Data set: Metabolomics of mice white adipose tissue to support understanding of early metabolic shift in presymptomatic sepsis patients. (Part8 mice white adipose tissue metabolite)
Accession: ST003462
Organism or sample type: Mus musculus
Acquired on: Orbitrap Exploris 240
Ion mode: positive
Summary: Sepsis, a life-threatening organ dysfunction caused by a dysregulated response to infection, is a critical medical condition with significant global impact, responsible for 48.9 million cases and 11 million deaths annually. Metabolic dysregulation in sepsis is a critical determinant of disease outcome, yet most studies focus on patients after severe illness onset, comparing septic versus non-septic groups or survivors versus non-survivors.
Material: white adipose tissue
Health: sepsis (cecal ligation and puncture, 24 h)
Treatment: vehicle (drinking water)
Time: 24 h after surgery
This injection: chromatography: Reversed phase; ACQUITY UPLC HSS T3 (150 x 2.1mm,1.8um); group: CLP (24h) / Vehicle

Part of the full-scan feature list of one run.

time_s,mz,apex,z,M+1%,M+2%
71,130.050,2.1e7,1,5,-
72,120.102,4.7e7,1,6,-
72,175.119,1.4e7,1,6,-
73,296.066,5.0e6,1,10,-
73,432.222,4.1e6,-,-,-
73,102.091,3.2e6,-,-,-
73,258.110,6.4e8,1,9,1
73,515.213,2.7e7,1,19,4
73,192.123,1.5e7,1,9,-
73,280.092,4.7e6,1,8,-
73,102.055,2.1e6,-,-,-
74,148.060,1.4e7,1,6,-
74,284.106,1.4e7,1,7,-
74,283.110,3.1e6,-,-,-
77,104.107,4.0e8,1,5,-
77,118.086,1.3e8,1,0,1
77,221.186,4.0e7,1,10,1
77,235.165,1.6e7,1,11,-
77,202.078,2.3e6,-,-,-
79,119.090,8.8e6,1,3,-
79,246.156,8.5e6,1,9,-
79,173.042,2.0e6,1,6,-
81,246.181,3.5e7,1,12,-
81,187.037,6.3e6,-,-,-
81,113.000,6.1e6,-,-,-
81,204.087,5.1e6,1,8,-
81,218.114,2.8e6,-,-,-
81,186.076,2.4e6,1,9,-
81,244.079,2.3e6,1,7,-
82,104.071,4.3e6,-,-,-
82,87.044,2.2e6,-,-,-
83,171.169,4.0e8,1,7,-
83,170.163,4.7e6,-,-,-
84,162.112,4.2e8,1,8,1
84,103.039,1.1e7,1,4,-
84,332.274,2.8e6,-,-,-
84,323.218,2.2e6,-,-,-
84,102.091,2.1e6,-,-,-
86,247.042,2.0e6,-,-,-
88,337.161,4.2e6,1,15,2
88,204.087,3.2e6,1,8,-
89,116.071,9.4e7,1,0,-
89,70.065,1.7e7,1,4,-
89,117.074,5.3e6,1,6,-
90,138.055,4.5e6,1,7,-
93,132.077,1.8e8,1,0,-
93,114.066,9.9e6,-,-,-
93,263.146,9.8e6,1,8,-
93,133.080,7.6e6,1,1,-
93,489.115,6.8e6,1,17,-
93,90.055,6.3e6,1,3,-
93,147.076,2.0e6,1,6,-
94,146.118,6.2e6,-,-,-
94,144.102,5.7e6,-,-,-
94,427.095,5.1e6,-,-,-
94,189.135,4.9e6,1,7,-
94,276.192,2.6e6,1,8,-
94,246.181,2.4e6,1,10,-
94,219.098,2.4e6,-,-,-
95,210.061,2.5e6,1,5,-
95,134.118,5.4e6,1,6,-
97,230.096,3.9e7,1,9,5
97,186.106,3.7e6,1,8,5
97,284.089,3.6e6,1,9,-
98,161.092,4.8e6,1,8,-
98,144.066,3.7e6,1,6,-
103,74.096,2.0e6,1,4,-
105,203.150,1.4e7,1,8,-
107,187.108,1.9e6,1,8,-
108,72.081,3.5e6,-,-,-
109,80.049,8.1e7,1,6,-
110,118.086,1.8e7,1,6,-
110,72.081,2.0e7,1,4,-
112,265.112,7.8e6,1,12,5
112,104.071,2.1e6,-,-,-
113,198.209,4.6e6,2,26,-
114,274.187,8.1e6,1,12,1
114,224.128,8.0e6,1,14,1
114,205.118,3.5e6,1,9,-
116,162.076,8.3e6,1,6,-
116,116.071,2.1e6,1,5,-
118,212.113,1.9e6,1,7,-
120,205.100,3.6e6,1,8,5
123,80.049,6.0e6,-,-,-
125,162.076,3.7e6,1,7,1
125,144.066,2.2e6,1,7,-
127,233.113,3.1e6,1,10,1
129,160.133,9.2e7,1,9,-
129,101.060,3.9e6,1,5,-
129,246.145,1.1e7,1,10,1
132,219.134,3.2e6,1,10,1
137,158.118,2.1e6,1,9,-
140,150.058,1.2e7,1,5,4
140,133.032,3.6e6,1,6,5
140,104.053,2.4e6,1,4,5
147,204.123,5.5e6,1,9,1
149,308.091,6.8e6,1,11,4
156,130.050,2.0e6,1,9,-
157,130.050,3.6e6,1,5,-
163,260.197,1.9e6,1,13,1
182,247.129,1.9e6,1,11,1
185,189.123,3.3e6,1,9,-
200,112.051,9.3e6,1,4,-
200,487.178,6.2e6,1,21,4
200,244.093,5.6e6,1,9,1
229,132.102,1.2e7,1,7,-
229,86.096,8.6e6,1,0,-
230,86.096,1.1e7,1,0,-
241,96.159,8.9e6,1,5,-
242,142.165,1.7e7,1,7,1
242,141.158,2.4e6,-,-,-
247,150.055,1.9e6,1,10,-
249,132.102,1.1e7,-,-,-
250,86.096,2.3e7,1,0,-
251,132.102,3.3e7,1,6,-
254,222.112,2.3e6,1,13,-
257,137.046,4.6e7,1,5,-
257,159.028,3.2e6,1,5,-
257,273.084,2.1e6,1,10,-
257,80.049,2.5e6,1,6,-
258,224.128,2.1e7,1,13,1
258,288.203,2.6e6,1,13,-
264,455.188,7.5e7,1,21,3
264,112.051,2.1e7,1,4,-
264,228.098,3.8e6,1,9,-
264,182.081,1.2e7,1,10,-
264,219.134,2.3e6,1,11,-
265,165.055,5.3e6,1,10,-
265,136.076,2.4e6,1,9,-
266,288.203,1.2e7,1,12,-
266,338.182,5.7e6,1,15,-
267,158.154,2.3e6,1,9,-
268,269.161,5.6e6,1,13,-
268,221.095,4.8e6,1,7,4
269,204.087,3.3e6,1,10,-
269,236.113,2.1e6,1,10,-
271,307.083,1.6e7,2,25,-
271,613.159,1.1e7,1,25,11
271,279.101,8.8e6,1,10,-
271,213.123,2.3e6,1,14,-
271,331.234,1.9e6,-,-,-
271,202.180,3.6e7,1,12,-
272,261.144,5.2e6,-,-,-
272,282.120,2.4e6,-,-,-
273,153.041,7.4e6,1,6,-
273,247.129,2.3e6,1,10,-
275,260.161,6.6e6,1,12,-
276,175.108,2.1e6,1,8,-
276,283.129,2.0e6,1,14,-
276,310.140,1.9e6,1,16,-
277,171.149,1.4e7,1,10,-
277,113.035,9.6e6,1,4,-
277,267.059,7.9e6,1,10,-
277,233.150,5.6e6,1,10,-
277,245.077,3.0e6,-,-,-
277,221.095,3.7e6,1,8,-
278,90.055,2.5e6,-,-,-
279,332.076,5.2e6,1,10,-
279,338.182,4.8e6,1,16,-
279,278.117,2.8e6,1,9,-
280,247.129,2.9e6,1,11,-
281,260.160,9.5e6,1,12,-
282,204.087,2.7e6,1,8,-
283,112.051,2.1e7,1,5,-
283,322.080,7.1e6,1,9,-
283,260.197,3.2e6,1,11,-
284,123.055,1.6e8,1,7,-
285,185.165,4.0e6,1,10,-
285,233.149,8.2e6,1,11,-
285,294.181,2.6e6,1,16,-
286,194.118,6.8e6,1,12,-
287,219.712,2.0e6,2,26,-
288,253.067,2.1e6,1,9,8
289,126.066,1.0e7,1,5,1
289,242.114,2.5e6,1,12,-
290,288.203,6.2e6,1,12,-
291,416.262,2.0e6,1,16,-
294,172.133,4.4e6,1,10,-
295,261.145,2.8e6,1,12,-
297,253.118,2.4e6,1,12,-
299,482.236,1.9e6,1,23,-
300,203.139,1.2e7,1,10,-
300,86.096,3.4e6,-,-,-
301,322.107,1.9e6,1,12,-
301,288.203,1.5e7,1,12,1
301,247.111,5.0e6,1,10,4
302,436.272,2.6e6,2,48,-
303,261.145,4.5e6,1,13,-
303,359.240,3.3e6,1,16,-
303,529.225,1.9e6,-,-,-
303,137.046,4.7e7,1,5,-
303,537.169,1.7e7,1,23,5
303,269.088,1.6e7,1,10,1
303,559.151,9.6e6,1,22,4
303,322.187,9.2e6,1,15,-
303,262.165,3.0e6,1,12,-
303,327.122,2.8e6,1,11,-
303,315.679,2.2e6,2,24,-
303,197.059,2.0e6,-,-,-
304,291.070,4.4e6,-,-,-
304,362.086,2.2e6,1,13,-
305,402.246,2.4e6,1,18,-
307,284.099,4.9e6,1,10,-
307,152.057,4.4e6,1,5,-
307,527.678,3.5e6,3,90,-
307,189.123,2.1e6,1,9,-
308,203.139,8.9e6,1,9,-
308,86.096,2.9e6,1,5,-
309,151.096,3.4e6,1,6,-
309,181.064,3.4e6,1,5,4
309,280.129,2.4e6,1,13,-
309,311.127,2.3e6,1,11,-
311,137.046,4.2e7,1,5,-
311,505.179,2.4e7,1,23,-
311,527.161,1.4e7,1,23,-
311,253.093,7.3e6,1,10,-
312,275.075,3.7e6,1,11,-
313,601.032,6.3e6,3,97,-
314,310.140,2.6e6,1,13,-
314,373.185,2.5e6,2,38,-
315,189.123,1.1e7,1,9,-
315,152.057,4.4e7,1,6,-
315,268.104,1.4e7,1,10,1
315,535.201,4.4e6,-,-,-
315,290.086,3.9e6,1,9,-
315,557.183,2.2e6,-,-,-
317,219.134,2.0e6,1,10,-
318,253.118,4.4e6,1,13,-
319,132.102,6.2e6,1,8,-
319,217.155,2.1e7,1,11,-
319,72.081,4.7e6,-,-,-
320,558.333,2.7e6,3,97,-
320,501.230,2.0e6,-,-,-
321,285.083,5.2e6,1,11,-
321,307.065,2.7e6,1,10,-
321,608.706,2.5e6,3,86,-
321,539.326,1.9e6,3,85,-
321,346.091,7.4e7,1,12,2
322,294.145,8.4e6,1,15,-
323,268.104,1.1e7,1,10,-
323,303.145,3.5e6,1,16,-
324,294.181,2.9e6,1,17,-
325,243.183,5.6e6,2,29,-
326,267.134,3.9e6,1,14,-
326,260.160,3.0e6,-,-,-
327,391.201,2.2e6,1,18,-
327,252.109,4.4e7,1,11,1
327,164.074,2.4e7,1,6,4
327,136.062,8.8e6,1,5,-
327,147.047,7.2e6,1,7,5
327,88.112,3.4e6,1,6,-
328,465.292,4.6e6,2,51,-
328,288.203,2.9e6,-,-,-
331,174.136,1.7e8,1,9,1
331,128.131,5.1e7,1,8,-
331,127.125,1.1e7,-,-,-
331,416.227,4.5e6,1,18,4
331,157.110,2.3e6,-,-,-
331,643.275,1.9e6,-,-,-
331,196.118,1.9e6,1,13,-
332,265.079,2.6e7,1,11,1
332,127.050,2.0e7,1,5,-
332,173.130,9.8e6,-,-,-
332,507.170,3.9e6,1,25,-
332,243.097,3.6e6,1,14,-
332,274.212,1.9e6,-,-,-
332,359.240,1.9e6,-,-,-
333,322.187,8.6e6,1,16,-
333,233.150,2.1e6,-,-,-
334,373.281,7.1e6,1,21,-
334,149.060,2.1e6,1,10,-
335,166.086,7.7e7,1,10,-
335,120.081,4.5e7,1,9,-
335,399.193,3.6e6,2,39,-
335,188.068,2.1e6,-,-,-
335,249.127,1.1e7,1,11,4
336,389.251,3.7e6,1,18,-
337,260.160,2.6e6,1,13,-
338,243.183,7.5e6,2,31,-
338,480.257,2.7e6,1,24,-
339,203.139,2.3e6,-,-,-
339,253.118,7.1e6,1,12,-
339,295.129,3.9e6,1,14,-
339,302.196,2.7e6,1,16,-
341,195.123,1.2e7,1,9,1
341,281.150,8.4e6,1,15,-
341,398.142,2.1e6,-,-,-
341,219.134,1.1e7,1,10,-
341,317.210,4.2e6,3,53,-
341,475.312,2.4e6,2,51,-
344,203.139,5.7e6,1,10,-
345,246.145,5.9e6,1,11,-
347,281.150,2.9e6,1,18,-
348,220.118,7.4e7,1,10,1
348,260.160,1.4e7,1,12,1
348,242.100,1.3e7,1,9,1
348,243.134,4.1e6,1,12,-
348,242.150,3.7e6,1,12,-
348,461.211,3.4e6,-,-,-
348,202.107,2.6e6,1,12,-
349,237.123,9.5e6,1,13,-
349,196.097,7.6e6,1,10,-
349,249.127,5.7e6,1,11,5
349,179.070,2.1e6,-,-,-
350,189.123,2.9e6,1,10,-
351,223.108,6.8e6,1,12,-
352,203.139,2.7e7,1,10,-
352,132.102,4.1e6,1,6,-
352,225.121,2.7e6,1,9,-
352,405.271,1.9e6,-,-,-
353,235.111,2.2e6,1,8,-
353,233.149,1.7e7,1,11,1
353,609.643,2.6e6,3,87,-
355,316.212,9.0e6,1,16,-
357,231.170,1.2e7,1,11,1
357,393.225,3.3e6,1,18,-
358,288.192,3.5e6,1,14,-
358,414.235,2.2e6,1,19,-
359,243.134,1.0e7,1,12,-
359,261.144,7.7e6,1,12,-
360,203.139,1.1e7,1,9,-
360,86.096,3.5e6,1,6,-
360,580.620,2.8e6,3,75,-
360,233.150,1.9e6,-,-,-
360,239.149,1.7e7,1,11,-
361,247.129,6.8e6,1,11,-
361,538.810,4.6e6,2,56,-
361,267.134,2.1e6,-,-,-
361,523.805,2.0e6,2,57,-
362,584.206,5.4e6,1,25,10
362,302.207,2.1e6,1,15,-
363,229.155,9.3e6,1,11,-
363,423.258,7.1e6,2,46,-
363,408.253,7.0e6,2,43,-
363,274.176,2.4e6,1,13,-
363,235.111,8.1e6,1,10,5
364,253.118,7.9e6,1,14,-
364,295.165,5.7e6,1,17,-
364,410.227,4.4e6,2,42,-
364,453.258,2.1e6,2,55,-
365,705.847,6.1e6,2,72,-
365,606.877,4.7e6,2,72,-
365,470.900,2.6e6,3,67,-
365,280.129,7.3e6,1,15,-
365,302.219,5.7e6,1,13,-
366,714.680,3.8e6,3,109,-
366,571.286,1.9e6,2,60,-
367,294.145,4.8e6,1,14,-
367,609.848,4.2e6,2,58,-
367,274.213,2.7e6,-,-,-
367,676.358,3.0e6,2,75,-
367,359.265,2.9e6,1,20,-
367,497.278,2.7e6,2,47,-
368,601.330,1.9e6,2,63,-
368,146.118,2.0e7,1,8,-
368,86.096,1.2e7,-,-,-
368,263.142,5.2e6,1,11,-
368,276.134,2.3e6,1,15,-
369,188.071,2.1e7,1,13,-
369,205.097,1.3e7,1,12,-
369,414.236,3.0e6,3,67,-
369,159.065,2.2e6,1,7,-
369,585.292,2.0e6,3,99,-
370,231.170,1.7e7,-,-,-
370,435.272,3.7e6,1,22,-
370,387.272,3.0e6,-,-,-
370,295.165,2.4e6,-,-,-
370,388.234,2.2e6,2,37,-
370,316.212,1.4e7,1,18,-
370,368.229,5.8e6,1,19,-
370,302.219,3.2e6,-,-,-
372,237.123,2.0e7,1,13,-
372,267.134,1.4e7,1,15,-
372,166.086,3.4e6,-,-,-
372,259.105,2.1e6,-,-,-
372,274.176,2.0e6,-,-,-
372,146.118,3.5e7,1,8,-
372,86.096,1.5e7,1,5,-
372,155.154,5.9e6,1,11,-
373,283.175,7.1e6,1,13,-
373,300.201,6.4e6,-,-,-
373,407.265,4.4e6,1,20,-
373,457.254,3.3e6,3,66,-
373,394.197,2.7e6,-,-,-
375,500.356,5.7e6,1,25,-
376,217.155,4.4e6,1,11,-
376,261.127,4.2e6,1,12,-
376,277.118,3.7e6,1,14,-
376,295.129,3.6e6,-,-,-
376,274.176,2.0e6,-,-,-
377,246.170,5.1e6,1,13,-
377,263.141,3.6e6,1,17,-
377,281.113,3.5e6,1,15,-
378,359.229,3.3e6,1,15,-
378,577.770,2.9e6,2,59,-
379,302.207,2.4e6,-,-,-
379,554.312,2.4e6,3,81,-
380,231.170,7.1e7,1,12,1
380,461.334,8.1e6,1,24,-
380,253.152,5.3e6,1,12,-
